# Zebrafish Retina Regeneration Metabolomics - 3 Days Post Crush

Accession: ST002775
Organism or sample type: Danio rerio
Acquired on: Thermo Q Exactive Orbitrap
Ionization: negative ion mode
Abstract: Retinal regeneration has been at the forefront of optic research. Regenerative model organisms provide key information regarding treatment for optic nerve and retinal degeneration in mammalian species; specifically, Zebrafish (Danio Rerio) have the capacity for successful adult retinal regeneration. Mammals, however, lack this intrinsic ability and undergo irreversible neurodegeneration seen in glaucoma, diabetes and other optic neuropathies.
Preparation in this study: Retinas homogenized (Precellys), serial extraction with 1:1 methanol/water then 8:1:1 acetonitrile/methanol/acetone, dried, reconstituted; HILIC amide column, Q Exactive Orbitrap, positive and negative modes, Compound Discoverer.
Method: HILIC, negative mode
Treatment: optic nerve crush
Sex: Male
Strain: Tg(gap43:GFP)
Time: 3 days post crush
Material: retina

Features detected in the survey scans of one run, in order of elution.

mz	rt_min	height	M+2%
324.131	4.97	5.0e5	-
351.178	4.97	2.0e5	-
304.098	4.97	1.2e5	-
232.095	4.98	2.1e6	-
218.110	4.98	1.7e6	-
357.198	4.98	9.9e5	-
144.923	4.98	9.6e5	-
376.323	4.98	9.1e5	-
220.083	4.98	8.0e5	-
101.023	4.98	7.6e5	-
310.073	4.98	7.1e5	-
127.000	4.98	5.1e5	-
294.097	4.98	4.5e5	-
295.205	4.98	4.1e5	-
274.143	4.98	3.7e5	-
116.920	4.98	3.5e5	-
280.104	4.98	2.9e5	-
190.035	4.98	2.8e5	-
328.135	4.98	2.6e5	-
154.061	4.98	2.6e5	-
132.923	4.98	2.5e5	-
234.085	4.98	2.4e5	-
312.070	4.98	2.4e5	-
389.164	4.98	2.2e5	-
137.024	4.98	2.1e5	-
233.030	4.98	2.0e5	-
302.203	4.98	2.0e5	-
275.184	4.98	1.9e5	-
313.068	4.98	1.9e5	-
310.124	4.98	1.5e5	-
266.089	4.98	1.3e5	-
113.925	4.98	1.3e5	-
233.095	4.98	1.0e5	-
105.018	5.00	1.3e6	-
285.213	5.00	1.1e6	-
194.103	5.00	5.3e5	-
204.095	5.00	4.6e5	-
390.162	5.00	3.4e5	-
202.987	5.00	3.0e5	-
140.985	5.00	2.2e5	-
365.088	5.00	2.0e5	-
236.033	5.00	1.6e5	-
273.979	5.00	1.4e5	-
218.963	5.00	1.1e5	-
191.039	5.00	1.0e5	-
310.115	5.02	1.5e6	-
91.003	5.02	1.2e6	-
329.240	5.02	1.2e6	-
308.136	5.02	7.7e5	-
263.041	5.02	7.1e5	-
411.236	5.02	6.9e5	-
75.008	5.02	6.4e5	-
437.215	5.02	5.5e5	-
238.130	5.02	5.1e5	-
330.118	5.02	3.9e5	-
146.081	5.02	2.8e5	-
439.194	5.02	1.5e5	-
219.101	5.02	1.4e5	-
134.100	5.02	1.2e5	-
252.146	5.04	9.0e5	-
177.957	5.04	9.0e5	-
257.984	5.04	6.1e5	-
188.949	5.04	5.1e5	-
228.101	5.04	2.6e5	-
89.045	5.04	2.6e5	-
157.011	5.04	2.5e5	-
130.050	5.04	2.3e5	-
255.120	5.04	2.2e5	-
89.013	5.04	2.1e5	-
420.172	5.04	1.9e5	-
410.131	5.04	1.5e5	-
343.079	5.04	1.2e5	-
103.039	5.05	2.0e6	-
151.060	5.05	1.4e6	-
241.093	5.05	1.0e6	-
248.121	5.05	6.7e5	-
170.091	5.05	5.4e5	-
288.177	5.05	4.6e5	-
218.110	5.05	4.5e5	-
72.992	5.05	2.0e5	-
159.102	5.05	1.6e5	-
88.039	5.05	1.6e5	-
136.102	5.05	1.6e5	-
201.088	5.05	1.5e5	-
87.719	5.05	1.1e5	-
130.050	5.07	2.1e6	-
78.985	5.07	1.6e6	-
135.026	5.07	1.3e6	-
87.008	5.07	1.0e6	-
115.020	5.07	8.7e5	-
196.047	5.07	7.1e5	-
136.104	5.07	6.8e5	-
271.014	5.07	3.9e5	-
134.030	5.07	3.7e5	-
138.111	5.07	3.6e5	-
71.013	5.07	3.3e5	-
134.894	5.07	3.1e5	-
192.998	5.07	2.5e5	-
114.023	5.07	2.4e5	-
137.035	5.07	2.4e5	-
300.077	5.07	2.3e5	-
392.070	5.07	2.3e5	-
190.999	5.07	2.2e5	-
253.003	5.07	1.4e5	-
144.066	5.07	1.3e5	-
303.120	5.07	1.3e5	-
160.988	5.07	1.2e5	-
136.101	5.07	1.1e5	-
184.022	5.07	1.0e5	-
226.996	5.09	2.1e6	-
252.074	5.09	1.9e6	26
194.906	5.09	1.8e6	-
252.951	5.09	1.1e6	-
129.018	5.09	9.3e5	-
179.955	5.09	5.5e5	-
136.891	5.09	4.5e5	-
288.987	5.09	3.5e5	-
281.100	5.09	3.1e5	-
99.925	5.09	3.1e5	-
318.029	5.09	2.4e5	-
330.929	5.09	2.3e5	-
209.934	5.09	2.0e5	-
256.078	5.09	2.0e5	-
324.108	5.09	1.7e5	-
144.959	5.09	1.7e5	-
222.012	5.09	1.7e5	-
241.974	5.09	1.6e5	-
366.117	5.09	1.5e5	-
270.976	5.09	1.4e5	-
168.052	5.09	1.2e5	-
253.951	5.09	1.1e5	-
135.026	5.11	1.0e6	-
232.925	5.11	5.9e5	-
419.175	5.11	2.8e5	-
211.009	5.11	1.8e5	-
87.722	5.11	1.4e5	-
87.718	5.12	1.2e5	-
103.039	5.14	1.9e6	-
400.213	5.14	1.5e6	-
381.034	5.14	1.1e6	-
127.014	5.14	3.2e5	-
126.030	5.14	3.0e5	-
133.050	5.14	2.0e5	-
251.098	5.14	1.8e5	-
512.227	5.14	1.6e5	-
125.000	5.14	1.6e5	-
221.093	5.14	1.2e5	-
231.135	5.16	5.4e5	-
227.059	5.16	4.6e5	-
233.087	5.16	2.8e5	-
232.979	5.16	2.5e5	-
137.024	5.16	2.4e5	-
373.089	5.16	2.1e5	-
244.972	5.16	2.0e5	-
145.086	5.16	1.3e5	-
422.195	5.16	1.1e5	-
123.901	5.18	2.0e6	-
245.072	5.18	7.2e5	-
177.040	5.18	4.5e5	-
276.037	5.18	4.3e5	-
145.013	5.18	4.1e5	-
84.008	5.18	3.9e5	-
201.124	5.18	2.9e5	-
213.004	5.18	2.3e5	-
257.975	5.18	2.2e5	-
253.050	5.18	1.7e5	-
134.864	5.18	1.5e5	-
211.134	5.18	1.2e5	-
284.055	5.18	1.1e5	-
369.068	5.18	1.1e5	-
134.865	5.19	1.1e5	-
277.025	5.21	8.5e5	-
185.012	5.21	7.1e5	-
307.035	5.21	6.6e5	-
282.059	5.21	2.1e5	-
89.029	5.21	1.6e5	-
372.091	5.21	1.3e5	-
228.009	5.21	1.2e5	-
163.840	5.21	1.1e5	-
91.028	5.23	1.7e6	-
208.934	5.23	1.3e6	-
177.957	5.23	1.1e6	-
138.022	5.23	9.1e5	-
236.005	5.23	5.6e5	-
226.012	5.23	3.8e5	-
242.052	5.23	3.4e5	-
286.913	5.23	3.4e5	-
244.968	5.23	3.0e5	-
116.933	5.23	2.6e5	-
325.008	5.23	2.3e5	-
258.026	5.23	2.0e5	-
249.092	5.23	2.0e5	-
259.130	5.23	1.7e5	-
288.910	5.23	1.4e5	-
264.073	5.23	1.4e5	-
121.040	5.23	1.4e5	-
161.045	5.23	1.1e5	-
228.994	5.24	1.4e6	-
215.033	5.24	1.3e6	32
269.088	5.24	1.3e6	-
210.931	5.24	5.8e5	-
134.894	5.24	4.4e5	-
101.060	5.24	3.9e5	-
253.032	5.24	1.9e5	-
165.837	5.24	1.2e5	-
186.922	5.24	1.0e5	-
130.956	5.24	1.0e5	-
146.982	5.26	4.1e5	-
228.000	5.26	3.4e5	32
389.039	5.26	2.4e5	-
131.070	5.26	2.3e5	-
160.061	5.28	1.3e6	-
256.060	5.28	5.8e5	-
114.935	5.28	4.9e5	-
99.008	5.28	3.5e5	-
313.052	5.28	2.7e5	-
127.014	5.28	2.7e5	-
359.028	5.28	1.9e5	-
258.057	5.28	1.7e5	-
148.979	5.28	1.6e5	-
171.019	5.28	1.2e5	-
95.024	5.28	1.2e5	-
75.008	5.30	9.9e5	-
148.043	5.30	6.8e5	-
247.014	5.30	5.3e5	-
283.079	5.30	4.9e5	-
340.968	5.30	1.8e5	-
105.954	5.30	1.3e5	-
346.990	5.30	1.0e5	-
327.004	5.30	1.0e5	-
115.039	5.31	1.5e6	-
91.028	5.31	1.1e6	-
187.042	5.31	9.3e5	-
114.933	5.31	9.0e5	-
129.055	5.31	7.8e5	-
255.019	5.31	2.0e5	-
283.042	5.31	1.8e5	-
326.006	5.31	1.8e5	-
153.060	5.31	1.7e5	-
308.956	5.31	1.7e5	-
98.024	5.31	1.7e5	-
228.942	5.31	1.6e5	-
294.997	5.31	1.4e5	-
290.894	5.31	1.3e5	-
295.995	5.31	1.3e5	-
196.902	5.31	1.2e5	-
260.058	5.31	1.1e5	-
191.019	5.33	2.1e6	-
234.976	5.33	1.9e6	38
129.018	5.33	1.8e6	-
235.974	5.33	1.8e6	3
312.893	5.33	1.2e6	-
310.892	5.33	8.1e5	-
309.893	5.33	7.4e5	-
306.894	5.33	6.7e5	-
125.899	5.33	6.5e5	-
159.939	5.33	6.4e5	-
235.954	5.33	6.4e5	-
204.965	5.33	6.2e5	-
308.892	5.33	5.1e5	-
314.895	5.33	4.8e5	-
205.963	5.33	4.5e5	-
171.946	5.33	4.3e5	-
311.893	5.33	4.2e5	-
245.044	5.33	4.1e5	-
156.944	5.33	3.1e5	-
149.944	5.33	3.0e5	-
132.867	5.33	2.8e5	-
148.990	5.33	2.8e5	-
206.960	5.33	2.7e5	-
313.932	5.33	2.1e5	-
167.001	5.33	2.0e5	-
160.935	5.33	1.8e5	-
294.882	5.33	1.7e5	-
160.937	5.33	1.4e5	-
350.861	5.33	1.4e5	-
292.881	5.33	1.3e5	-
185.118	5.33	1.3e5	-
390.870	5.33	1.2e5	-
388.869	5.33	1.2e5	-
161.009	5.33	1.2e5	-
232.914	5.33	1.1e5	-
240.871	5.33	1.1e5	-
238.969	5.33	1.1e5	-
317.977	5.33	1.1e5	-
316.979	5.33	1.1e5	-
231.915	5.33	1.1e5	-
162.893	5.33	1.0e5	-
387.871	5.33	1.0e5	-
180.066	5.35	1.8e6	-
263.041	5.35	1.5e6	-
142.998	5.35	1.1e6	-
101.023	5.35	8.1e5	-
174.001	5.35	7.0e5	-
127.000	5.35	5.8e5	-
147.946	5.35	5.6e5	-
282.055	5.35	2.9e5	-
187.007	5.35	1.5e5	-
299.099	5.37	1.8e6	-
209.066	5.37	9.6e5	-
165.996	5.37	1.8e5	-
123.008	5.37	1.8e5	-
234.085	5.38	5.0e5	-
278.044	5.38	2.0e5	-
368.940	5.38	1.5e5	-
332.954	5.38	1.3e5	-
159.992	5.40	2.1e6	-
382.956	5.40	1.7e6	21
436.907	5.40	1.6e6	-
284.979	5.40	1.2e6	-
172.985	5.40	1.1e6	-
744.855	5.40	8.4e5	55
534.884	5.40	6.6e5	-
128.959	5.40	6.4e5	-
215.010	5.40	6.3e5	-
132.946	5.40	5.6e5	-
438.905	5.40	4.1e5	-
632.862	5.40	4.1e5	-
578.911	5.40	4.0e5	-
844.830	5.40	3.2e5	-
242.951	5.40	3.1e5	-
942.808	5.40	2.6e5	-
676.889	5.40	2.4e5	-
134.943	5.40	1.7e5	-
171.006	5.40	1.5e5	-
774.866	5.40	1.1e5	-
480.933	5.42	8.7e5	26
129.055	5.42	8.1e5	-
97.976	5.42	7.3e5	-
842.832	5.42	5.9e5	-
356.942	5.42	4.9e5	-
143.970	5.42	4.4e5	-
454.919	5.42	4.4e5	-
940.810	5.42	2.5e5	-
181.070	5.42	2.4e5	-
552.896	5.42	2.3e5	-
162.019	5.42	1.3e5	-
112.998	5.42	1.1e5	-
134.046	5.42	1.1e5	-
336.972	5.44	2.1e6	-
92.033	5.44	1.1e6	-
434.949	5.44	8.9e5	-
143.107	5.44	5.9e5	-
176.092	5.44	5.3e5	-
532.926	5.44	3.5e5	-
240.992	5.44	1.9e5	-
333.951	5.44	1.9e5	-
181.071	5.45	1.5e6	-
118.040	5.45	1.3e6	-
75.008	5.45	8.3e5	-
184.072	5.45	6.6e5	-
343.075	5.45	5.4e5	-
136.051	5.45	3.3e5	-
137.024	5.45	2.5e5	-
224.978	5.45	1.9e5	-
283.055	5.45	1.1e5	-
274.105	5.47	1.9e6	-
201.038	5.47	1.7e6	-
179.056	5.47	1.3e6	-
271.104	5.47	1.0e6	-
299.099	5.47	8.9e5	-
105.037	5.47	8.6e5	-
223.983	5.47	2.8e5	-
227.059	5.47	2.8e5	-
114.935	5.47	2.7e5	-
223.980	5.47	1.6e5	-
125.096	5.47	1.1e5	-
102.019	5.47	1.0e5	-
281.052	5.49	1.5e6	-
173.009	5.49	9.3e5	-
537.008	5.49	6.5e5	-
263.041	5.49	5.0e5	-
187.097	5.49	4.8e5	-
142.998	5.49	4.5e5	-
243.968	5.49	2.5e5	-
148.990	5.49	1.9e5	-
411.994	5.49	1.7e5	-
125.003	5.51	2.2e6	-
191.019	5.51	1.8e6	-
159.939	5.51	5.2e5	-
177.957	5.51	4.2e5	-
115.920	5.51	2.9e5	-
787.039	5.51	2.4e5	-
156.944	5.51	2.1e5	-
662.024	5.51	2.0e5	-
188.949	5.51	1.9e5	-
179.955	5.51	1.8e5	-
789.452	5.51	1.5e5	-
125.899	5.51	1.4e5	-
152.995	5.51	1.4e5	-
99.925	5.51	1.3e5	-
221.012	5.51	1.1e5	-
304.071	5.52	1.7e6	6
334.082	5.52	1.4e6	-
133.013	5.52	1.3e6	-
129.018	5.52	1.3e6	-
624.068	5.52	1.2e6	-
316.035	5.52	1.1e6	-
171.066	5.52	1.1e6	-
145.050	5.52	1.0e6	-
